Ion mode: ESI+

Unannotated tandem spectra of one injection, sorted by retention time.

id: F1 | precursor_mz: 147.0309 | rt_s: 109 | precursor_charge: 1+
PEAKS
• 64.9276 (9)
• 66.9845 (3)
• 84.9599 (25)
• 88.9526 (57)
• 92.0182 (4)
• 97.0078 (30)
• 102.9893 (6)
• 105.9542 (9)
• 106.9633 (18)
• 118.0654 (7)
• 118.1305 (3)
• 120.0235 (8)
• 122.0191 (19)
• 123.0225 (7)
• 123.9645 (84)
• 124.0150 (100)
• 124.9744 (5)
• 130.0079 (7)
• 142.0258 (17)
• 147.0311 (4)
$$$$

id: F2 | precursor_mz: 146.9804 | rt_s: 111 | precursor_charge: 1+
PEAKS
• 56.9653 (2)
• 64.9277 (13)
• 72.0812 (3)
• 84.9598 (13)
• 88.9525 (22)
• 92.0178 (3)
• 97.0078 (17)
• 102.9702 (3)
• 105.9536 (10)
• 106.9630 (8)
• 118.0655 (4)
• 120.0235 (3)
• 122.0193 (14)
• 123.0229 (5)
• 123.9645 (100)
• 124.0150 (74)
• 142.0258 (9)
$$$$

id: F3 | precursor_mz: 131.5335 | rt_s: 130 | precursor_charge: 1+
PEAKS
• 72.9374 (3)
• 77.9989 (7)
• 79.0181 (3)
• 87.0042 (100)
• 88.0043 (43)
• 88.0232 (13)
• 89.0020 (9)
• 96.0094 (11)
• 97.0096 (26)
• 98.0073 (5)
• 99.0136 (3)
• 113.9638 (37)
• 115.9641 (10)
$$$$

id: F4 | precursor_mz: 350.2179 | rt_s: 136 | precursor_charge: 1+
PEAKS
• 90.9765 (52)
• 95.0857 (54)
• 101.0600 (100)
• 212.1273 (49)
• 291.1556 (65)
• 333.2035 (78)
$$$$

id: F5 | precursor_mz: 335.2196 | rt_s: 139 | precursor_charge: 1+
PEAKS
• 50.9357 (2)
• 61.0356 (2)
• 97.0654 (2)
• 184.0703 (2)
• 205.8406 (2)
• 277.1769 (4)
• 317.2093 (3)
• 335.2188 (100)
$$$$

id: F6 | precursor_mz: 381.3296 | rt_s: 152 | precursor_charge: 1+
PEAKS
• 69.0451 (1)
• 113.0165 (1)
• 129.0479 (15)
• 131.0271 (3)
• 145.0430 (20)
• 147.0221 (1)
• 347.2896 (3)
• 363.3186 (6)
• 365.2992 (4)
• 381.3300 (100)
$$$$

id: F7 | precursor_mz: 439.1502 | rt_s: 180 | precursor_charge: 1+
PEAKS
• 157.9692 (4)
• 357.1483 (25)
• 371.1633 (100)
$$$$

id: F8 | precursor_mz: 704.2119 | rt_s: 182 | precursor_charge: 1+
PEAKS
• 73.0471 (32)
• 91.0575 (100)
• 167.0554 (30)
• 223.0640 (36)
• 224.0642 (14)
• 225.0426 (23)
• 226.0438 (12)
• 285.0091 (33)
• 286.0094 (8)
• 287.0075 (16)
• 299.0624 (36)
• 300.0606 (23)
• 301.0588 (13)
• 355.0701 (42)
• 356.0700 (38)
• 357.0676 (38)
• 359.0285 (27)
• 360.0323 (23)
• 361.0260 (19)
• 371.1034 (13)
• 372.1007 (12)
• 431.0874 (7)
$$$$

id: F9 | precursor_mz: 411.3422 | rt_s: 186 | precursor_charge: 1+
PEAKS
• 59.0609 (13)
• 69.9232 (2)
• 90.9329 (3)
• 90.9768 (4)
• 95.0157 (3)
• 107.9670 (17)
• 112.9419 (2)
• 117.0479 (4)
• 145.1648 (3)
• 196.9686 (3)
• 278.2367 (3)
• 307.3100 (3)
• 350.8743 (3)
• 371.1630 (80)
• 411.3434 (100)
$$$$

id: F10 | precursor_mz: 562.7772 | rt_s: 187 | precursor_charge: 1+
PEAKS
• 68.0003 (3)
• 80.0243 (2)
• 90.9767 (100)
• 133.8633 (3)
• 156.8523 (3)
• 158.9639 (45)
• 226.9518 (27)
• 378.9361 (3)
• 384.8475 (3)
• 543.0841 (4)
$$$$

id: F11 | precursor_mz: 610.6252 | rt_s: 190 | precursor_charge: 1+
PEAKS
• 58.0560 (4)
• 60.0087 (4)
• 63.0468 (5)
• 82.0088 (4)
• 91.0575 (19)
• 111.1021 (5)
• 160.8762 (5)
• 207.1659 (4)
• 268.9795 (5)
• 281.2952 (30)
• 282.2784 (84)
• 285.0099 (6)
• 299.3058 (29)
• 307.0944 (5)
• 309.3266 (29)
• 310.3090 (100)
• 327.3372 (18)
• 355.0717 (17)
• 356.0749 (5)
• 375.9105 (5)
• 565.5684 (29)
$$$$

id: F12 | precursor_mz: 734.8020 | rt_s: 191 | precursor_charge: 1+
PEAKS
• 90.9766 (68)
• 99.9149 (3)
• 133.1651 (4)
• 158.9644 (67)
• 226.9519 (100)
• 306.0160 (4)
• 342.8595 (4)
• 362.9257 (6)
• 538.1658 (4)
$$$$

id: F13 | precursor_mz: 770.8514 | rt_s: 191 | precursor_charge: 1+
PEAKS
• 90.9766 (49)
• 91.9313 (5)
• 158.9641 (53)
• 184.9162 (5)
• 226.9513 (100)
• 311.0536 (5)
• 362.9283 (22)
• 542.2760 (6)
$$$$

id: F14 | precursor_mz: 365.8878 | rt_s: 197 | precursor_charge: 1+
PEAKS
• 62.9822 (22)
• 85.9981 (2)
• 90.9766 (14)
• 123.1237 (2)
• 129.9877 (100)
• 184.8903 (3)
• 197.9751 (4)
• 247.9126 (2)
• 260.2430 (2)
• 350.2520 (2)
$$$$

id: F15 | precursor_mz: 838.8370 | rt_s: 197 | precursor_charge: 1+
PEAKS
• 90.9765 (55)
• 158.9648 (57)
• 205.0691 (7)
• 226.9523 (100)
• 362.9272 (15)
• 514.4525 (7)
• 799.8135 (9)
$$$$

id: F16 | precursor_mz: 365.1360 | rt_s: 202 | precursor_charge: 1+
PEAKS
• 62.9821 (28)
• 90.9767 (29)
• 129.9876 (100)
• 158.9644 (8)
• 161.0182 (3)
• 184.8881 (2)
• 284.2812 (3)
• 290.8903 (2)
• 294.0097 (3)
• 365.1361 (47)
$$$$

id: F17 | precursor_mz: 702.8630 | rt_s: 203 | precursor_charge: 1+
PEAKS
• 59.0497 (4)
• 90.9766 (61)
• 91.0573 (8)
• 95.0057 (2)
• 129.9881 (2)
• 158.9642 (66)
• 179.2272 (2)
• 226.9295 (4)
• 226.9516 (100)
• 240.8990 (2)
• 294.9375 (3)
• 300.0632 (3)
• 362.9251 (14)
• 378.3836 (2)
• 403.9221 (2)
• 552.3174 (2)
• 626.8660 (3)
$$$$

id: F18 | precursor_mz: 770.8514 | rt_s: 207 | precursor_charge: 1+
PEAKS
• 71.0858 (3)
• 90.9767 (43)
• 107.8730 (3)
• 119.9664 (3)
• 158.9640 (60)
• 226.9517 (100)
• 299.2155 (3)
• 362.9269 (9)
• 580.7814 (4)
$$$$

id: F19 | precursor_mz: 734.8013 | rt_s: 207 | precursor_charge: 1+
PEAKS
• 80.0986 (4)
• 90.9767 (69)
• 120.9986 (4)
• 158.9642 (58)
• 182.1401 (4)
• 187.1331 (4)
• 226.9514 (100)
• 237.2401 (4)
• 294.9401 (5)
• 327.0362 (4)
• 349.7431 (4)
• 362.9268 (6)
• 476.3564 (4)
• 545.4385 (4)
• 607.1726 (4)
$$$$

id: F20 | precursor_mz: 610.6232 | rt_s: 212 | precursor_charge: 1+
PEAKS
• 69.9595 (5)
• 70.0503 (5)
• 85.0811 (5)
• 91.0574 (10)
• 105.1044 (6)
• 113.0447 (5)
• 129.9874 (6)
• 242.0111 (6)
• 260.9896 (6)
• 278.9113 (6)
• 281.2948 (53)
• 282.2776 (88)
• 299.3056 (23)
• 309.3262 (25)
• 310.3084 (100)
• 327.3349 (26)
• 355.0677 (12)
• 565.5670 (30)
• 566.5699 (8)
$$$$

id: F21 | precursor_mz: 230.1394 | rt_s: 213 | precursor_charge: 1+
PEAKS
• 118.9495 (8)
• 121.9730 (10)
• 144.9893 (5)
• 148.0161 (5)
• 148.0871 (9)
• 162.9971 (6)
• 165.9626 (21)
• 184.8888 (30)
• 189.9891 (4)
• 211.1267 (10)
• 230.1400 (100)
$$$$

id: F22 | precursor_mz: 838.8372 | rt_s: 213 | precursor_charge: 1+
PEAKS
• 59.0496 (5)
• 77.9740 (4)
• 90.9765 (35)
• 97.0364 (5)
• 151.1469 (4)
• 158.9640 (49)
• 226.9518 (100)
• 288.7946 (5)
• 304.7760 (5)
• 362.9279 (11)
• 430.9126 (9)
• 705.3464 (6)
$$$$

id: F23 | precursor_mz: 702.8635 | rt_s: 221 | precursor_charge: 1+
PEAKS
• 59.0497 (2)
• 90.9767 (52)
• 111.1045 (2)
• 158.9643 (58)
• 226.9517 (100)
• 265.9638 (2)
• 294.9395 (4)
• 303.8491 (2)
• 362.9268 (13)
• 379.7348 (2)
• 513.1419 (2)
$$$$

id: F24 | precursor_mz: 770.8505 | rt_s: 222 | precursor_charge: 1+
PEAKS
• 90.9768 (45)
• 158.9643 (51)
• 159.1523 (2)
• 185.9846 (3)
• 205.2289 (3)
• 226.9517 (100)
• 362.9275 (14)
• 396.3549 (3)
$$$$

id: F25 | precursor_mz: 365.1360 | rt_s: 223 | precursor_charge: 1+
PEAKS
• 62.9793 (2)
• 62.9821 (19)
• 90.9766 (30)
• 129.9876 (100)
• 158.9643 (13)
• 160.9684 (4)
• 315.1971 (3)
• 365.1361 (26)
$$$$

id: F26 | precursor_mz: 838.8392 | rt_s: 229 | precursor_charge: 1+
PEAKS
• 90.9767 (40)
• 158.9645 (54)
• 225.8747 (5)
• 226.9518 (100)
• 362.9251 (21)
• 450.5084 (6)
• 499.3734 (6)
• 754.5339 (7)
• 827.1595 (6)
$$$$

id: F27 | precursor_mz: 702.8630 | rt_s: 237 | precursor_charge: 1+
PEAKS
• 90.9767 (55)
• 158.9641 (55)
• 226.9516 (100)
• 251.9639 (2)
• 294.9386 (2)
• 333.6781 (2)
• 362.9254 (22)
• 430.9109 (3)
• 545.7386 (2)
• 662.6856 (3)
$$$$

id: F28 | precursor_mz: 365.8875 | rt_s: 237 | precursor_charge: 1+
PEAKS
• 62.9822 (23)
• 90.9767 (18)
• 121.1630 (3)
• 129.9877 (100)
• 161.0190 (3)
• 207.9264 (3)
• 279.0197 (4)
• 328.8569 (3)
$$$$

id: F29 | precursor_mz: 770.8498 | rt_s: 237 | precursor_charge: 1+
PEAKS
• 84.1034 (3)
• 90.9768 (43)
• 95.0435 (4)
• 107.0258 (3)
• 121.0644 (4)
• 158.9643 (53)
• 226.9517 (100)
• 266.0011 (4)
• 274.2486 (3)
• 362.9272 (15)
• 524.1611 (4)
• 609.9981 (4)
$$$$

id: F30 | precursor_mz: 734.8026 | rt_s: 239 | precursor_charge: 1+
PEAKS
• 60.0719 (3)
• 90.9767 (51)
• 158.9645 (61)
• 226.9516 (100)
• 352.2063 (4)
• 362.9236 (5)
• 608.9366 (5)
$$$$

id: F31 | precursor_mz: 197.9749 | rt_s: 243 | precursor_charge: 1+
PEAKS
• 62.9822 (100)
• 90.9768 (8)
• 91.0548 (4)
• 129.9878 (89)
$$$$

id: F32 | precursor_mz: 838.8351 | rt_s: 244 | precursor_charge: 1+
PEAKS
• 90.9768 (35)
• 150.1626 (5)
• 158.9643 (44)
• 200.2562 (4)
• 223.8276 (4)
• 226.9517 (100)
• 300.2185 (5)
• 316.7155 (5)
• 362.9271 (10)
• 430.9142 (19)
• 527.0345 (6)
$$$$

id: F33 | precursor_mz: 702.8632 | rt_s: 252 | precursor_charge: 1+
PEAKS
• 90.9767 (57)
• 101.9961 (2)
• 158.9643 (73)
• 226.9518 (100)
• 302.1100 (2)
• 362.9269 (15)
• 430.9091 (3)
• 559.6554 (3)
$$$$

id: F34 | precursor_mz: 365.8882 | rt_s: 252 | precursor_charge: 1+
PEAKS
• 62.9821 (22)
• 80.9642 (3)
• 89.0597 (3)
• 90.9766 (19)
• 101.9298 (3)
• 129.9877 (100)
• 132.9045 (2)
• 158.9640 (3)
• 243.8437 (3)
• 280.1929 (3)
$$$$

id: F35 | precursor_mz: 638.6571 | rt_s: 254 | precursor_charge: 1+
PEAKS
• 72.9540 (5)
• 74.0968 (71)
• 90.9767 (11)
• 129.9876 (41)
• 130.1745 (5)
• 144.1157 (5)
• 153.9061 (6)
• 158.9654 (6)
• 165.9527 (5)
• 226.9513 (5)
• 240.2953 (5)
• 265.9629 (30)
• 282.2785 (6)
• 301.6725 (6)
• 309.3268 (28)
• 310.3097 (100)
• 327.3374 (12)
• 350.9560 (7)
• 508.4270 (6)
• 561.9708 (5)
• 604.3376 (6)
$$$$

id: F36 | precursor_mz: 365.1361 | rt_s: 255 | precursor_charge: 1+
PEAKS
• 62.9822 (23)
• 90.9766 (28)
• 92.9810 (3)
• 129.9876 (100)
• 142.8653 (3)
• 158.9647 (6)
• 160.9689 (4)
• 161.0189 (6)
• 197.9750 (4)
• 224.8448 (3)
• 231.9091 (3)
• 365.1355 (36)
$$$$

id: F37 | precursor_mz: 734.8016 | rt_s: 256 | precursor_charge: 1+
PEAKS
• 73.9031 (4)
• 90.9767 (58)
• 158.9644 (65)
• 226.9517 (100)
• 362.9278 (10)
• 432.7405 (7)
• 544.6852 (5)
$$$$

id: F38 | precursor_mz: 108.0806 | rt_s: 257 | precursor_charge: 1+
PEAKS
• 77.5188 (1)
• 108.0808 (100)
$$$$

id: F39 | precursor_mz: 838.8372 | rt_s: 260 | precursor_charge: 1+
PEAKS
• 51.0247 (5)
• 74.9908 (6)
• 90.9766 (48)
• 158.9643 (42)
• 172.0139 (6)
• 226.9520 (100)
• 362.9263 (14)
$$$$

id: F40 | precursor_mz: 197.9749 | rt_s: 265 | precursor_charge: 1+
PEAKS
• 62.9822 (100)
• 129.9876 (97)
• 155.1341 (3)
$$$$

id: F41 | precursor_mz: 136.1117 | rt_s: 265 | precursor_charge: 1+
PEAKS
• 52.9302 (4)
• 136.1122 (100)
$$$$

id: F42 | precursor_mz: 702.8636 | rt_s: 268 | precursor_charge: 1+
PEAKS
• 90.9767 (64)
• 158.1718 (2)
• 158.9643 (68)
• 226.9518 (100)
• 294.9378 (4)
• 362.9264 (14)
• 544.4728 (3)
• 614.7839 (3)
$$$$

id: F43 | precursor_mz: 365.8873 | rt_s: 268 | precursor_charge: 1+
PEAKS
• 61.9374 (3)
• 62.9822 (23)
• 64.9479 (4)
• 90.9767 (19)
• 118.1147 (3)
• 127.0509 (4)
• 129.9877 (100)
• 244.0377 (4)
$$$$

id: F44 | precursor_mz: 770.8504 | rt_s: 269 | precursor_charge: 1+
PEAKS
• 50.9087 (3)
• 71.0896 (3)
• 72.0812 (3)
• 74.0295 (3)
• 90.9767 (53)
• 158.9170 (4)
• 158.9643 (73)
• 196.0535 (4)
• 214.9144 (3)
• 226.9518 (100)
• 340.8280 (4)
• 344.3402 (4)
• 362.9270 (25)
• 588.3806 (4)
$$$$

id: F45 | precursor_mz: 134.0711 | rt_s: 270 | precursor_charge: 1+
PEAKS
• 64.9277 (14)
• 90.0006 (4)
• 91.0010 (2)
• 99.0062 (3)
• 123.9645 (10)
• 134.0713 (100)
$$$$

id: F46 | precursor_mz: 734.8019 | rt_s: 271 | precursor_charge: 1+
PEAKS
• 90.9767 (53)
• 128.9452 (4)
• 132.0164 (4)
• 158.9644 (63)
• 226.9521 (100)
• 362.9244 (6)
• 395.2925 (4)
• 534.5002 (5)
$$$$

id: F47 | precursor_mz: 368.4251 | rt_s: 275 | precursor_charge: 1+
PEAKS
• 60.0813 (4)
• 71.0205 (3)
• 89.9327 (2)
• 90.9767 (75)
• 94.9136 (3)
• 158.9642 (19)
• 194.9156 (3)
• 368.4257 (100)
$$$$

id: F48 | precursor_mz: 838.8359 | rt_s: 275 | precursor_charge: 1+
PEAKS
• 83.0656 (4)
• 87.8741 (4)
• 90.9766 (43)
• 126.9222 (4)
• 158.9642 (51)
• 226.9517 (100)
• 362.9276 (9)
• 430.6619 (5)
• 430.9152 (6)
• 439.1421 (4)
• 674.4088 (5)
• 747.7496 (5)
$$$$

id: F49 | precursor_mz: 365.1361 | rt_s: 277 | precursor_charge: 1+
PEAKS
• 62.9822 (22)
• 90.9767 (46)
• 92.9815 (4)
• 129.9878 (100)
• 158.9641 (12)
• 160.9681 (6)
• 161.0180 (3)
• 197.9743 (3)
• 245.8846 (3)
• 249.9657 (3)
• 295.0200 (3)
• 333.7704 (3)
• 365.1353 (26)
$$$$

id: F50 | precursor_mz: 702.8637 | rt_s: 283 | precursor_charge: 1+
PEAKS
• 90.9767 (46)
• 158.9643 (52)
• 226.9518 (100)
• 294.9412 (4)
• 362.9271 (10)
$$$$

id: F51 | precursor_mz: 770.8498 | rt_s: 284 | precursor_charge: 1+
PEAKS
• 50.9999 (2)
• 59.0496 (3)
• 90.9766 (41)
• 158.9644 (47)
• 226.9518 (100)
• 263.1986 (2)
• 283.1900 (3)
• 294.9373 (4)
• 362.9267 (14)
• 396.8943 (3)
• 430.9159 (3)
• 722.9850 (3)
$$$$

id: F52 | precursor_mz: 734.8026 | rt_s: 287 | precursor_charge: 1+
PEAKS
• 53.9664 (3)
• 63.9929 (3)
• 90.9767 (58)
• 158.9642 (63)
• 226.9516 (100)
• 271.0329 (5)
• 341.9178 (5)
• 362.9263 (9)
• 622.9905 (4)
$$$$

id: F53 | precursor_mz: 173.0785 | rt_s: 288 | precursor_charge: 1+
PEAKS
• 60.0823 (5)
• 61.0353 (5)
• 76.0466 (4)
• 90.9767 (24)
• 101.1156 (7)
• 104.0944 (5)
• 130.0612 (32)
• 173.0783 (100)
$$$$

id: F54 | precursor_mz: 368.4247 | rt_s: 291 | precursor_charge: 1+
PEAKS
• 60.0813 (3)
• 90.9767 (66)
• 108.9031 (3)
• 117.1346 (3)
• 158.9640 (20)
• 368.4254 (100)
$$$$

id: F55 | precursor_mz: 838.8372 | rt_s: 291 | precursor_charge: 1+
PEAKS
• 90.9767 (29)
• 158.9642 (45)
• 226.9520 (100)
• 330.1632 (3)
• 362.9283 (15)
• 385.0865 (3)
• 425.4055 (4)
• 430.9132 (7)
• 636.1454 (3)
$$$$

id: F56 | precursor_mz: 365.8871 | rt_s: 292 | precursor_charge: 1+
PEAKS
• 62.9821 (25)
• 90.9766 (26)
• 93.8629 (4)
• 103.9592 (4)
• 114.0386 (4)
• 129.9876 (100)
• 158.9641 (7)
• 286.7554 (5)
• 337.1512 (5)
$$$$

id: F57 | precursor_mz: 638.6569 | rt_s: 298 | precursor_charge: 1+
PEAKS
• 60.9155 (6)
• 74.0967 (28)
• 90.9766 (26)
• 129.9877 (54)
• 146.8266 (6)
• 158.9643 (10)
• 159.8136 (7)
• 226.9507 (9)
• 265.9620 (30)
• 291.9081 (8)
• 297.1599 (7)
• 298.0913 (7)
• 298.3137 (7)
• 306.3020 (8)
• 309.3260 (48)
• 310.3105 (100)
• 327.3368 (16)
• 546.9064 (8)
$$$$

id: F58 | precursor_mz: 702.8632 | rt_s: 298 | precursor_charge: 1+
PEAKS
• 90.9767 (50)
• 158.9642 (54)
• 226.9517 (100)
• 294.9379 (5)
• 362.9258 (17)
$$$$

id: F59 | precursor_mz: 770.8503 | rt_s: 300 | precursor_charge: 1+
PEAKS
• 90.9768 (50)
• 158.9643 (62)
• 160.1168 (2)
• 226.9519 (100)
• 294.9397 (4)
• 362.9266 (14)
• 430.9146 (4)
• 455.7750 (2)
• 549.6747 (2)
• 687.0376 (2)
$$$$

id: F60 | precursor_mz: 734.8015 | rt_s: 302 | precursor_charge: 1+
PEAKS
• 51.0358 (3)
• 68.8969 (3)
• 80.9070 (3)
• 90.9767 (56)
• 158.9642 (53)
• 184.8691 (3)
• 226.9515 (100)
• 226.9727 (4)
• 294.3148 (4)
• 362.9266 (6)
• 594.4237 (4)
• 715.1440 (5)
$$$$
